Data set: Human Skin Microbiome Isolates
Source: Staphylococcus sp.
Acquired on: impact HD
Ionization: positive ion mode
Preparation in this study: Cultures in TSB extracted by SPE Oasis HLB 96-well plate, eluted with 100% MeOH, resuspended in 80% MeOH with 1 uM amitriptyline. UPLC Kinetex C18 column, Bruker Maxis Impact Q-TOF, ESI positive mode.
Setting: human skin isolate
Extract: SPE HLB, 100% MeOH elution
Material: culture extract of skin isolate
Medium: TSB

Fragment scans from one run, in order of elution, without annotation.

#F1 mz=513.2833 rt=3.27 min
70.026 | 20.9
120.051 | 17.8
171.125 | 31.1
217.114 | 17.9
227.084 | 20.6
229.136 | 18.5
245.098 | 100.0
246.102 | 12.9
342.171 | 34.6
344.172 | 11.9
427.264 | 16.7
455.260 | 37.3
456.263 | 11.5
472.287 | 15.5

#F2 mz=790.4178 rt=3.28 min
120.051 | 8.9
136.048 | 8.3
155.056 | 11.5
229.137 | 60.1
230.140 | 7.8
233.111 | 16.0
245.112 | 8.8
261.108 | 20.9
286.163 | 26.6
383.221 | 100.0
384.224 | 22.4
408.185 | 9.4
530.295 | 16.0
790.418 | 84.9

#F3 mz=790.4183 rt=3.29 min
120.051 | 9.3
136.048 | 8.5
155.056 | 12.0
229.137 | 63.8
230.140 | 8.0
233.111 | 16.6
245.112 | 9.2
261.108 | 21.4
286.163 | 29.2
383.221 | 100.0
384.225 | 21.8
408.186 | 10.3
530.296 | 16.2
790.418 | 81.6

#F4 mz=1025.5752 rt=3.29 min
342.171 | 11.2
344.172 | 10.8
455.261 | 16.2
554.333 | 12.7
583.323 | 38.5
584.324 | 14.7
682.394 | 55.5
683.397 | 20.8
781.465 | 25.0
782.465 | 12.8
827.434 | 64.6
828.433 | 35.0
829.438 | 13.9
1025.574 | 100.0

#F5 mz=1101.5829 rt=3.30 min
230.096 | 14.4
245.111 | 14.4
337.214 | 39.8
365.210 | 70.8
366.213 | 14.6
594.325 | 89.0
595.312 | 100.0
596.314 | 27.7
609.340 | 23.1
838.452 | 31.7
839.440 | 36.7
840.443 | 15.4
871.476 | 26.6
1101.577 | 95.2

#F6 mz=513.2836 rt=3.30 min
70.026 | 35.1
116.040 | 32.5
120.050 | 16.5
171.126 | 19.2
199.087 | 17.5
217.114 | 19.1
227.084 | 23.2
229.137 | 31.7
245.098 | 67.5
283.115 | 100.0
284.117 | 16.7
342.172 | 25.1
344.171 | 17.5
455.261 | 29.3

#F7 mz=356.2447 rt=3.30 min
70.026 | 3.1
86.061 | 9.2
98.063 | 14.8
112.081 | 3.1
116.039 | 3.1
154.133 | 100.0
155.137 | 8.6
197.144 | 26.2
211.160 | 20.3
222.084 | 3.6
233.122 | 3.7
239.159 | 4.0
243.153 | 49.6
244.157 | 5.2

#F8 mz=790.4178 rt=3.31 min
120.051 | 10.9
136.048 | 9.8
155.056 | 14.9
229.137 | 72.2
230.139 | 9.0
233.111 | 18.2
245.112 | 12.3
261.108 | 20.8
286.163 | 29.2
383.221 | 100.0
384.224 | 22.3
408.185 | 9.8
530.296 | 15.2
790.418 | 73.5

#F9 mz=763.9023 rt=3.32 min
147.050 | 13.0
217.114 | 5.0
227.084 | 4.9
229.137 | 4.3
244.112 | 100.0
245.114 | 16.9
263.124 | 5.3
326.195 | 4.4
337.213 | 8.2
360.183 | 3.8
365.209 | 9.4
609.339 | 6.3
656.326 | 15.7
657.330 | 5.7

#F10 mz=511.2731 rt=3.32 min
70.026 | 58.6
116.040 | 47.4
120.050 | 19.8
171.125 | 14.7
183.127 | 18.5
217.115 | 24.5
229.137 | 16.7
244.113 | 15.2
245.101 | 39.1
255.118 | 20.6
283.115 | 100.0
284.117 | 21.3
342.172 | 17.0
455.260 | 17.2

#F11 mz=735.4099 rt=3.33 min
116.040 | 20.8
136.048 | 30.8
185.143 | 22.8
211.124 | 25.3
213.103 | 33.7
213.140 | 27.2
217.114 | 75.3
229.137 | 31.5
245.112 | 100.0
261.108 | 22.3
263.124 | 29.8
326.196 | 21.0
360.182 | 77.7
523.252 | 26.6

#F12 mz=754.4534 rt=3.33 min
169.109 | 11.3
183.127 | 7.2
197.107 | 25.2
211.125 | 6.0
229.136 | 21.2
244.113 | 6.2
263.123 | 28.0
296.184 | 35.9
297.187 | 7.3
360.183 | 100.0
361.185 | 24.2
395.257 | 12.6
481.289 | 5.9
754.463 | 97.0

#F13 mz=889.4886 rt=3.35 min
217.114 | 9.7
229.137 | 28.4
235.127 | 3.8
245.112 | 10.3
263.124 | 8.7
286.163 | 11.6
360.183 | 7.9
383.221 | 100.0
384.224 | 20.8
399.195 | 5.9
530.295 | 5.4
627.351 | 37.3
628.354 | 14.1
889.488 | 23.6

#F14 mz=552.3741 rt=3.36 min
70.026 | 10.3
86.061 | 5.9
183.127 | 37.8
184.129 | 5.6
211.124 | 49.1
212.127 | 7.4
229.136 | 100.0
230.140 | 16.4
306.205 | 3.8
324.217 | 9.6
325.220 | 2.3
342.228 | 4.9
439.284 | 3.1
552.374 | 9.0

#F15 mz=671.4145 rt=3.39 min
120.051 | 5.7
126.026 | 4.1
171.125 | 3.9
195.091 | 4.4
217.115 | 10.3
245.112 | 12.8
279.156 | 10.3
342.171 | 5.2
360.183 | 8.6
376.215 | 24.0
377.218 | 6.0
473.272 | 100.0
474.275 | 33.8
475.277 | 4.7

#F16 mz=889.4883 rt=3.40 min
217.115 | 9.6
229.137 | 29.1
235.127 | 4.0
245.112 | 10.2
263.124 | 9.1
286.163 | 11.8
360.183 | 7.7
383.221 | 100.0
384.224 | 20.9
399.196 | 5.9
530.296 | 5.3
627.351 | 36.7
628.354 | 13.5
889.487 | 21.6

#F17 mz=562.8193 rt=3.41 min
70.026 | 22.6
171.125 | 80.6
199.087 | 61.1
199.123 | 32.0
217.114 | 25.9
227.084 | 80.5
229.100 | 29.8
245.110 | 38.1
342.171 | 57.2
344.172 | 100.0
427.264 | 26.9
455.261 | 73.3
456.264 | 24.3
472.288 | 38.5

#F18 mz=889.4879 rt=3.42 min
217.114 | 10.0
229.137 | 31.4
235.127 | 4.2
245.111 | 11.1
263.124 | 9.7
286.163 | 12.6
360.183 | 8.1
383.221 | 100.0
384.224 | 20.8
399.196 | 5.7
530.295 | 5.3
627.351 | 33.9
628.354 | 12.8
889.488 | 19.3

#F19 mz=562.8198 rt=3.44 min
70.026 | 36.0
171.125 | 80.3
199.087 | 62.0
199.123 | 31.7
217.114 | 27.2
227.084 | 79.0
229.099 | 35.8
229.136 | 45.8
244.112 | 47.0
245.109 | 47.1
342.171 | 53.5
344.172 | 100.0
455.260 | 67.6
472.287 | 30.5

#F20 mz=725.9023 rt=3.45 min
229.137 | 17.2
230.095 | 10.0
245.097 | 100.0
246.100 | 13.7
296.184 | 13.5
342.171 | 8.4
395.257 | 8.6
455.261 | 9.0
473.271 | 42.8
474.274 | 9.1
583.323 | 25.7
584.326 | 10.4
606.361 | 9.3
624.372 | 16.4

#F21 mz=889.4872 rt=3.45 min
217.114 | 11.6
229.136 | 43.7
244.112 | 8.9
245.110 | 13.5
263.123 | 10.5
286.163 | 13.2
326.196 | 8.3
360.183 | 10.0
383.221 | 100.0
384.224 | 20.7
399.195 | 5.7
627.350 | 30.2
628.354 | 11.5
889.486 | 19.3

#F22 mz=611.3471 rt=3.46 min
70.026 | 9.8
116.040 | 7.9
169.109 | 10.2
197.108 | 18.2
201.103 | 10.6
229.137 | 8.6
245.096 | 100.0
246.100 | 13.5
296.184 | 21.2
342.171 | 13.4
395.257 | 10.1
455.261 | 13.0
583.322 | 22.0
584.325 | 8.7

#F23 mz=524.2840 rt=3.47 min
130.036 | 22.7
155.034 | 26.3
169.052 | 67.9
181.074 | 46.1
215.119 | 88.5
225.120 | 53.2
226.125 | 17.4
266.114 | 34.8
282.146 | 80.5
283.149 | 18.5
310.143 | 100.0
311.146 | 21.6
395.221 | 48.1
411.196 | 41.4

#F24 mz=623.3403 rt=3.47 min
70.026 | 18.3
167.057 | 9.4
183.127 | 13.2
212.083 | 31.5
229.136 | 100.0
230.140 | 15.0
281.135 | 21.9
309.132 | 21.6
393.964 | 9.2
455.983 | 8.2
475.989 | 10.9
477.985 | 17.4
540.004 | 44.9
558.016 | 14.8

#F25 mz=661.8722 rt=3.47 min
70.026 | 12.6
183.126 | 11.2
215.120 | 10.1
229.136 | 50.2
230.096 | 17.1
244.113 | 31.7
245.097 | 100.0
246.101 | 15.7
326.198 | 10.8
383.219 | 12.8
397.235 | 13.5
455.261 | 9.8
496.309 | 14.8
583.323 | 23.0

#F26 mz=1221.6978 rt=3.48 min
229.137 | 29.2
244.113 | 17.2
296.184 | 14.7
326.196 | 29.4
455.262 | 14.2
583.324 | 41.0
827.434 | 100.0
828.435 | 42.4
849.527 | 13.9
926.504 | 24.9
927.506 | 14.4
977.588 | 21.4
1025.577 | 14.4
1221.695 | 98.1

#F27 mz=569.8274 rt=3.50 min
70.026 | 29.9
171.126 | 29.7
185.142 | 32.8
211.124 | 24.7
213.140 | 35.9
227.085 | 33.7
229.136 | 57.5
244.112 | 25.4
245.097 | 100.0
255.097 | 29.4
342.172 | 41.3
358.190 | 37.8
360.183 | 39.2
455.262 | 45.3

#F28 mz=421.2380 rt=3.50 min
70.027 | 9.1
86.061 | 2.2
110.039 | 2.5
116.040 | 3.2
151.097 | 94.1
152.100 | 11.3
169.110 | 3.0
179.095 | 27.1
180.098 | 4.1
207.093 | 100.0
208.096 | 14.0
215.120 | 33.4
216.122 | 4.4
229.136 | 4.9

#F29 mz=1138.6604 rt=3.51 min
229.138 | 20.7
342.171 | 19.8
455.260 | 27.0
583.324 | 100.0
584.327 | 29.6
594.325 | 21.1
781.466 | 41.4
782.469 | 18.8
827.435 | 74.1
828.436 | 34.3
894.552 | 23.5
940.521 | 86.9
941.524 | 40.3
1138.658 | 81.3

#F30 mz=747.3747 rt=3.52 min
70.026 | 8.6
86.061 | 7.1
116.040 | 7.6
183.127 | 4.7
211.125 | 7.0
233.111 | 100.0
234.114 | 16.2
261.108 | 44.4
262.111 | 7.8
279.122 | 10.1
372.183 | 9.1
376.178 | 26.6
377.181 | 6.6
469.240 | 14.5

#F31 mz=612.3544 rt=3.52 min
70.026 | 15.8
171.125 | 68.8
199.087 | 32.8
199.123 | 100.0
227.084 | 57.2
229.100 | 21.5
245.099 | 30.1
342.171 | 34.9
344.171 | 94.3
345.175 | 19.0
455.261 | 32.4
472.287 | 16.1
583.323 | 70.6
584.327 | 27.6

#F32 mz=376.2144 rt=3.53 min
70.026 | 4.2
91.019 | 7.7
106.033 | 27.8
118.034 | 19.8
145.075 | 4.1
174.104 | 100.0
175.108 | 14.1
217.114 | 31.4
218.119 | 4.6
231.131 | 25.5
232.136 | 5.3
259.128 | 4.6
263.123 | 43.8
264.127 | 6.5

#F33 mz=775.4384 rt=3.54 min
199.087 | 13.1
227.084 | 34.0
296.184 | 19.4
344.172 | 100.0
345.175 | 19.2
395.258 | 11.9
474.275 | 16.7
525.301 | 14.6
583.323 | 35.8
584.326 | 13.5
606.361 | 17.1
624.372 | 31.8
625.375 | 12.6
775.436 | 11.5

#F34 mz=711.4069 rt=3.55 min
199.087 | 19.4
227.084 | 40.6
229.100 | 10.9
229.136 | 6.9
298.164 | 12.9
342.172 | 8.5
344.171 | 100.0
345.174 | 18.3
397.237 | 20.8
455.261 | 9.9
496.310 | 25.5
497.313 | 7.8
583.323 | 29.9
584.326 | 11.3

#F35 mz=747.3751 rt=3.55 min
70.026 | 22.7
169.110 | 80.7
183.127 | 18.4
197.108 | 20.8
211.124 | 21.4
229.137 | 100.0
230.140 | 15.0
233.111 | 85.9
234.114 | 12.8
261.108 | 40.6
338.124 | 41.7
376.178 | 21.5
409.201 | 33.6
437.197 | 42.5

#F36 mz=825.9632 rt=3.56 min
211.124 | 16.9
227.084 | 31.1
229.137 | 31.9
230.096 | 30.9
244.112 | 63.9
245.101 | 16.8
296.185 | 17.1
326.197 | 26.7
344.172 | 100.0
345.174 | 18.6
473.272 | 20.7
583.323 | 44.8
707.409 | 16.9
725.422 | 37.0

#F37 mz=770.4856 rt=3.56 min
197.108 | 8.5
199.123 | 9.1
227.084 | 9.1
229.137 | 6.6
245.112 | 8.8
296.184 | 7.6
342.170 | 7.6
344.172 | 17.1
360.182 | 6.7
376.215 | 14.6
473.272 | 100.0
474.275 | 28.7
572.343 | 5.6
583.322 | 8.7

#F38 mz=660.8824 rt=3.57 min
169.110 | 16.5
197.107 | 27.5
199.087 | 26.1
227.084 | 50.0
229.100 | 17.4
245.099 | 13.3
296.184 | 36.1
342.171 | 16.6
344.171 | 100.0
345.175 | 19.9
395.257 | 17.5
455.260 | 17.7
583.323 | 32.0
584.325 | 13.2

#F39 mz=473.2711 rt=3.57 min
118.035 | 28.9
174.104 | 91.2
175.108 | 13.1
215.099 | 50.2
215.117 | 54.3
216.103 | 9.1
216.121 | 9.2
231.131 | 100.0
232.134 | 19.4
243.096 | 10.9
259.129 | 47.4
260.132 | 9.9
360.182 | 45.9
361.186 | 12.5

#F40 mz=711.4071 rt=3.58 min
199.087 | 22.7
227.084 | 44.2
229.100 | 13.3
229.137 | 30.1
244.112 | 11.8
298.165 | 11.3
326.196 | 16.5
344.171 | 100.0
345.175 | 18.3
397.238 | 19.8
455.259 | 11.9
496.310 | 25.8
583.324 | 31.2
584.324 | 12.6

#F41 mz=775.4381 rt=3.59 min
183.126 | 28.9
211.124 | 35.9
227.083 | 33.6
229.137 | 100.0
230.095 | 35.7
244.112 | 37.6
245.100 | 24.0
326.196 | 74.9
344.172 | 90.4
345.175 | 20.4
473.272 | 47.6
474.277 | 37.2
583.322 | 43.0
624.370 | 22.6

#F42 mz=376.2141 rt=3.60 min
91.019 | 7.9
106.033 | 30.4
118.035 | 21.5
132.052 | 4.0
145.074 | 3.3
174.104 | 100.0
175.107 | 16.2
217.114 | 27.3
218.117 | 4.6
231.131 | 22.4
232.134 | 4.2
259.128 | 6.4
263.124 | 41.7
264.126 | 8.3

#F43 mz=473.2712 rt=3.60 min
70.026 | 12.3
118.034 | 36.4
145.074 | 10.2
174.104 | 93.2
175.107 | 17.0
215.100 | 56.5
215.117 | 53.6
216.121 | 9.2
231.131 | 100.0
232.134 | 17.2
243.096 | 11.3
259.128 | 42.8
360.182 | 44.4
361.186 | 10.0

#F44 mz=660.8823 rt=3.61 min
169.109 | 25.2
197.107 | 41.0
199.087 | 27.6
227.084 | 48.3
229.136 | 27.7
245.098 | 64.4
296.184 | 49.7
342.171 | 32.9
344.172 | 100.0
345.175 | 23.0
395.258 | 22.5
455.260 | 30.3
583.323 | 56.7
584.326 | 23.3

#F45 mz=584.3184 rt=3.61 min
70.026 | 7.1
116.040 | 10.3
164.021 | 6.9
183.127 | 41.9
184.130 | 5.9
211.124 | 36.3
212.127 | 4.1
229.136 | 15.2
231.106 | 100.0
232.109 | 14.7
259.103 | 34.3
260.107 | 6.2
326.196 | 12.6
356.161 | 4.9

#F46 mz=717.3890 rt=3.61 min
211.125 | 28.2
229.137 | 69.1
230.096 | 25.3
244.112 | 73.4
245.096 | 100.0
263.123 | 19.8
305.152 | 35.6
326.196 | 34.9
333.148 | 23.8
381.205 | 21.4
409.200 | 41.7
508.274 | 36.4
583.321 | 45.5
715.383 | 59.5

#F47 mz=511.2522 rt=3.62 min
70.026 | 3.5
130.036 | 14.2
227.100 | 100.0
228.103 | 17.8
229.136 | 7.2
255.097 | 81.6
256.100 | 16.9
283.094 | 18.3
284.097 | 3.9

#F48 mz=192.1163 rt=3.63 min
77.001 | 2.2
79.017 | 11.3
103.021 | 17.9
105.037 | 100.0
106.041 | 5.0

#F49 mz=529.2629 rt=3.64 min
70.026 | 2.8
130.036 | 8.8
227.100 | 86.7
228.103 | 16.1
229.136 | 11.8
255.097 | 100.0
256.100 | 20.8
283.094 | 27.7
284.097 | 5.6

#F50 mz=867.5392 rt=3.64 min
169.110 | 6.3
197.108 | 13.5
229.137 | 8.6
244.113 | 5.5
255.097 | 8.6
296.184 | 23.1
344.172 | 5.5
376.215 | 9.6
395.258 | 8.6
473.272 | 100.0
474.275 | 26.9
475.278 | 5.1
572.344 | 5.0
867.539 | 19.1

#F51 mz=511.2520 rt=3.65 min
70.026 | 4.0
130.036 | 15.6
227.099 | 100.0
228.103 | 17.2
229.137 | 7.7
255.097 | 81.6
256.100 | 16.0
268.057 | 2.6
283.094 | 17.2
284.097 | 3.6

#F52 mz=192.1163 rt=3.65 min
77.001 | 3.3
79.017 | 11.9
103.021 | 16.0
105.037 | 100.0
106.041 | 4.2

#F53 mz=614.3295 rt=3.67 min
116.040 | 11.2
183.127 | 40.2
194.035 | 10.3
211.124 | 33.9
229.136 | 11.9
231.106 | 7.1
259.103 | 25.0
261.119 | 100.0
262.122 | 16.5
289.116 | 36.8
326.196 | 12.3
386.174 | 7.1
611.317 | 13.1
612.317 | 6.7

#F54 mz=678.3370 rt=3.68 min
70.026 | 4.5
116.040 | 9.3
183.127 | 47.6
184.130 | 5.9
211.124 | 43.6
212.127 | 6.4
229.136 | 9.6
258.047 | 20.3
325.129 | 100.0
326.132 | 20.2
326.196 | 18.5
353.125 | 43.8
354.128 | 10.2
450.183 | 8.3

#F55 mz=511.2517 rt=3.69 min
70.027 | 15.3
116.040 | 10.9
227.099 | 57.9
229.136 | 13.4
250.045 | 11.3
252.133 | 100.0
253.136 | 24.1
255.096 | 43.7
267.073 | 24.8
268.056 | 49.3
335.139 | 29.5
365.225 | 23.9
508.288 | 23.5
509.290 | 12.2

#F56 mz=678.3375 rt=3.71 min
116.039 | 8.9
183.127 | 49.7
184.130 | 5.6
211.124 | 42.9
212.127 | 6.2
229.136 | 13.3
258.046 | 19.6
325.129 | 100.0
326.133 | 20.1
326.196 | 17.9
327.199 | 4.3
353.126 | 45.1
354.129 | 10.8
450.183 | 8.3

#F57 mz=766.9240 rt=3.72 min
169.109 | 27.5
227.084 | 36.6
229.137 | 42.2
344.172 | 100.0
356.166 | 30.4
381.204 | 37.6
384.163 | 29.1
409.201 | 92.7
508.273 | 79.0
509.277 | 28.0
583.322 | 78.3
584.325 | 27.1
607.342 | 28.5
669.342 | 24.3

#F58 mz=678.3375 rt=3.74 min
70.026 | 8.1
116.040 | 10.6
183.126 | 52.5
211.124 | 46.7
229.136 | 24.6
258.046 | 19.2
273.145 | 7.3
325.129 | 100.0
326.133 | 20.7
326.196 | 20.8
353.126 | 42.6
354.130 | 10.0
450.183 | 8.2
473.271 | 7.7

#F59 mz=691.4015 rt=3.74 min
183.127 | 41.0
199.087 | 34.9
211.124 | 72.5
227.084 | 58.3
229.136 | 39.0
250.102 | 41.8
326.196 | 51.7
342.171 | 38.9
344.171 | 100.0
363.194 | 43.3
455.261 | 36.1
583.323 | 97.0
584.325 | 42.5
688.405 | 39.4

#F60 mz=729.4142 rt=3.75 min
199.087 | 25.7
200.118 | 32.9
211.124 | 22.0
227.084 | 46.7
229.100 | 19.4
229.136 | 45.6
244.113 | 20.0
326.196 | 24.5
342.171 | 26.0
344.172 | 100.0
455.259 | 30.0
583.323 | 67.1
584.326 | 29.4
638.351 | 21.6

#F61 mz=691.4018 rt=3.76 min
183.126 | 52.0
211.124 | 100.0
222.104 | 24.6
227.085 | 26.7
229.137 | 38.1
250.102 | 91.6
326.196 | 73.8
344.171 | 50.9
363.194 | 83.5
460.251 | 28.1
573.339 | 52.7
583.323 | 41.2
688.403 | 54.7
689.406 | 30.5

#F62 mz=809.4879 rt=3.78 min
211.125 | 3.8
229.136 | 7.3
245.108 | 5.3
326.196 | 4.1
342.171 | 6.8
344.171 | 3.7
360.182 | 5.1
376.216 | 12.2
473.272 | 100.0
474.275 | 30.7
475.276 | 5.1
572.343 | 4.2
638.353 | 3.7
751.439 | 5.1

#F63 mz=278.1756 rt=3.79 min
91.019 | 42.8
105.037 | 55.3
117.039 | 61.8
155.060 | 40.6
178.054 | 28.9
179.062 | 34.0
191.064 | 100.0
192.069 | 25.7
203.065 | 31.8
204.072 | 33.3
205.080 | 52.1
218.090 | 64.3
233.114 | 67.9
278.176 | 30.1

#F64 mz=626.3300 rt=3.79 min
116.040 | 9.9
183.127 | 55.6
184.130 | 6.4
206.036 | 12.4
211.124 | 45.2
212.128 | 6.6
229.136 | 8.7
273.120 | 100.0
274.123 | 17.9
301.117 | 61.4
302.119 | 12.9
326.196 | 16.5
398.175 | 18.1
623.032 | 14.6

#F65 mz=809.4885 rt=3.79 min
211.124 | 3.6
217.114 | 3.4
229.137 | 4.6
245.108 | 5.1
326.195 | 3.9
342.171 | 6.8
360.183 | 7.2
376.214 | 12.0
473.272 | 100.0
474.275 | 32.3
475.277 | 5.4
572.343 | 5.1
638.350 | 3.8
751.437 | 4.7

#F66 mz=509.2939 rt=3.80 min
70.026 | 45.3
116.040 | 24.0
120.049 | 5.5
156.077 | 20.4
183.126 | 17.3
184.075 | 5.7
206.037 | 7.5
211.124 | 7.1
229.136 | 15.4
253.138 | 7.7
273.120 | 26.4
281.135 | 100.0
282.138 | 22.3
301.116 | 7.4

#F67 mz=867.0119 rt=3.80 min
229.135 | 9.9
230.095 | 4.9
244.114 | 6.5
245.108 | 6.8
326.198 | 7.2
342.170 | 7.3
344.172 | 10.0
360.182 | 5.2
376.215 | 10.9
473.272 | 100.0
474.274 | 26.5
475.277 | 5.1
583.324 | 5.2
638.351 | 5.8

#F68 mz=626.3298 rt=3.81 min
116.040 | 9.3
183.126 | 52.1
184.130 | 6.1
206.036 | 14.1
211.124 | 39.5
212.127 | 5.7
229.137 | 7.5
273.120 | 100.0
274.123 | 16.8
301.117 | 54.6
302.119 | 10.6
326.196 | 12.1
398.174 | 14.6
623.031 | 6.8

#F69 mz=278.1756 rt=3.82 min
91.019 | 49.1
105.037 | 56.3
117.039 | 63.2
155.059 | 42.0
178.055 | 29.5
179.062 | 34.0
191.063 | 100.0
192.069 | 26.6
203.064 | 31.1
204.072 | 34.9
205.080 | 57.9
218.089 | 72.3
233.114 | 81.0
278.175 | 36.0

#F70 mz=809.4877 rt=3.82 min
211.124 | 4.7
229.136 | 6.8
244.112 | 3.9
245.109 | 5.0
326.197 | 4.7
342.171 | 5.8
360.182 | 11.5
376.215 | 10.7
473.271 | 100.0
474.274 | 29.3
475.275 | 5.9
572.343 | 4.0
638.350 | 3.6
751.439 | 4.8

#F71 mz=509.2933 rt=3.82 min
70.026 | 61.2
116.039 | 46.7
120.051 | 13.5
156.078 | 20.3
178.038 | 11.1
183.127 | 21.1
206.035 | 20.5
227.099 | 15.1
229.136 | 31.8
273.120 | 100.0
274.123 | 17.7
281.135 | 77.9
282.139 | 18.7
301.118 | 24.1

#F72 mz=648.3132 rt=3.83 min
116.039 | 7.2
229.136 | 13.4
244.111 | 10.4
295.103 | 14.2
348.179 | 9.5
438.169 | 6.8
461.267 | 5.2
505.253 | 11.9
532.272 | 6.9
551.257 | 24.9
552.260 | 7.6
645.359 | 19.8
646.362 | 9.3
648.312 | 100.0

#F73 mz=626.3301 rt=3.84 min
70.026 | 7.3
116.040 | 10.0
183.127 | 51.5
184.130 | 6.2
206.036 | 15.2
211.124 | 38.9
229.137 | 14.7
273.120 | 100.0
274.123 | 17.5
301.117 | 53.0
302.120 | 10.0
326.196 | 12.3
398.175 | 13.9
623.032 | 16.9

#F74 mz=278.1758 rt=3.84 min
91.019 | 48.7
105.037 | 53.9
117.039 | 59.3
129.041 | 27.0
155.059 | 36.4
178.054 | 30.2
179.062 | 36.6
191.064 | 100.0
203.065 | 32.6
204.072 | 30.0
205.080 | 55.4
218.090 | 70.5
233.114 | 68.3
278.176 | 32.8

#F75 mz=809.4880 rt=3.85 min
183.127 | 5.0
211.124 | 6.0
229.137 | 17.0
244.112 | 9.7
245.106 | 7.4
326.195 | 9.5
342.171 | 7.3
360.182 | 11.2
376.214 | 11.9
473.271 | 100.0
474.276 | 30.4
475.278 | 7.0
572.343 | 4.9
751.439 | 5.1

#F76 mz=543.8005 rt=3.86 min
70.026 | 22.2
116.040 | 90.2
183.126 | 24.0
211.125 | 29.0
229.136 | 100.0
233.122 | 28.1
252.059 | 17.4
255.096 | 16.1
261.120 | 28.2
268.094 | 16.5
296.090 | 21.0
358.177 | 18.9
473.271 | 20.8
505.253 | 16.4

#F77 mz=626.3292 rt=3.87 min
70.026 | 15.1
116.040 | 13.7
183.126 | 41.9
206.035 | 11.0
211.124 | 28.9
229.136 | 40.3
230.095 | 12.1
273.120 | 65.2
274.121 | 10.7
301.117 | 32.7
326.195 | 13.1
541.008 | 11.9
623.032 | 100.0
624.034 | 21.6

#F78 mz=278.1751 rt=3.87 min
91.019 | 58.9
105.037 | 59.1
117.039 | 68.6
155.060 | 44.3
167.035 | 32.1
179.062 | 39.1
185.048 | 37.5
191.064 | 100.0
192.069 | 25.6
204.072 | 28.4
205.080 | 76.8
218.090 | 90.3
233.115 | 61.0
278.175 | 34.0

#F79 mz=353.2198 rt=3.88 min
120.050 | 3.2
123.025 | 9.2
131.057 | 3.1
137.080 | 3.9
143.053 | 4.1
179.095 | 100.0
180.099 | 17.2
207.092 | 6.8
235.090 | 43.2
236.092 | 6.5
247.102 | 6.5
279.179 | 4.5
351.202 | 10.6
353.219 | 8.3

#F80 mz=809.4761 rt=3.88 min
211.123 | 12.1
229.136 | 31.4
244.112 | 100.0
245.112 | 14.3
324.195 | 13.9
326.197 | 18.9
360.181 | 12.2
440.244 | 18.1
473.270 | 54.1
474.274 | 15.0
548.321 | 47.3
549.325 | 16.0
791.449 | 72.3
792.452 | 35.5

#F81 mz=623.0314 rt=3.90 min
229.136 | 13.4
289.929 | 6.3
331.943 | 12.0
351.951 | 8.3
393.963 | 21.2
413.971 | 14.8
415.965 | 11.4
455.982 | 19.1
475.989 | 21.0
477.984 | 37.8
540.004 | 100.0
541.007 | 10.1
558.015 | 29.8
623.031 | 94.8

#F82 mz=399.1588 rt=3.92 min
167.036 | 11.7
185.049 | 29.8
186.052 | 4.4
195.034 | 5.3
213.046 | 19.7
214.049 | 3.2
248.101 | 13.0
249.104 | 2.9
266.113 | 100.0
267.116 | 20.8

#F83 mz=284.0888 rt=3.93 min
140.022 | 7.5
167.036 | 81.6
168.040 | 7.9
185.048 | 100.0
186.052 | 11.0
195.033 | 6.3
213.046 | 20.2
238.079 | 19.8
239.084 | 2.4

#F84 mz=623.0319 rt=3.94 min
183.127 | 6.9
229.137 | 7.9
331.943 | 10.8
351.950 | 9.1
393.963 | 22.5
413.971 | 13.0
415.966 | 16.0
455.982 | 18.6
475.990 | 23.0
477.985 | 39.8
540.004 | 98.6
541.007 | 8.9
558.014 | 33.9
623.032 | 100.0

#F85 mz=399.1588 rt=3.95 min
167.036 | 10.7
185.048 | 27.8
186.051 | 3.5
195.034 | 5.1
213.046 | 18.2
214.049 | 2.5
248.101 | 13.3
249.103 | 2.0
266.113 | 100.0
267.116 | 19.8
294.111 | 2.8
325.129 | 3.7

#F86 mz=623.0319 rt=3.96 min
116.040 | 16.8
183.126 | 83.8
206.036 | 22.7
211.124 | 61.7
273.120 | 100.0
301.116 | 69.1
326.195 | 18.5
393.963 | 14.6
398.175 | 23.7
475.990 | 15.3
477.985 | 26.1
540.004 | 66.5
558.014 | 20.4
623.031 | 63.0

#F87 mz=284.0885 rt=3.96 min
120.050 | 2.4
140.022 | 7.2
167.036 | 82.6
168.039 | 8.6
185.048 | 100.0
186.050 | 9.3
195.033 | 6.1
213.046 | 19.8
238.080 | 19.0
239.083 | 2.5

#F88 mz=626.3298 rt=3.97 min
116.040 | 14.2
183.127 | 77.2
184.130 | 10.3
188.023 | 16.5
206.036 | 25.7
211.124 | 54.4
229.136 | 10.2
273.120 | 100.0
274.123 | 18.0
301.117 | 61.6
302.120 | 11.4
326.196 | 14.3
398.175 | 19.2
623.031 | 12.3

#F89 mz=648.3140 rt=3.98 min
116.039 | 1.8
183.126 | 3.0
211.124 | 2.2
229.136 | 7.3
244.111 | 3.2
251.119 | 2.0
348.180 | 4.4
438.168 | 8.6
439.172 | 1.8
505.251 | 10.0
506.253 | 2.9
551.257 | 24.4
552.260 | 8.0
648.312 | 100.0

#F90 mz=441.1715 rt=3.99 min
167.036 | 12.0
185.049 | 27.2
186.052 | 4.9
195.033 | 6.0
212.063 | 5.0
213.046 | 25.3
214.049 | 3.3
248.101 | 10.2
266.114 | 100.0
267.117 | 20.3
280.130 | 10.6
294.109 | 4.2
296.089 | 24.8
297.094 | 4.2

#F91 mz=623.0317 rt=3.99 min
116.040 | 14.9
183.127 | 75.9
188.023 | 15.4
206.036 | 23.2
211.124 | 55.5
229.136 | 11.1
273.120 | 100.0
274.123 | 12.7
301.117 | 60.6
326.196 | 14.9
398.174 | 19.5
477.985 | 10.9
540.004 | 28.8
623.031 | 26.8
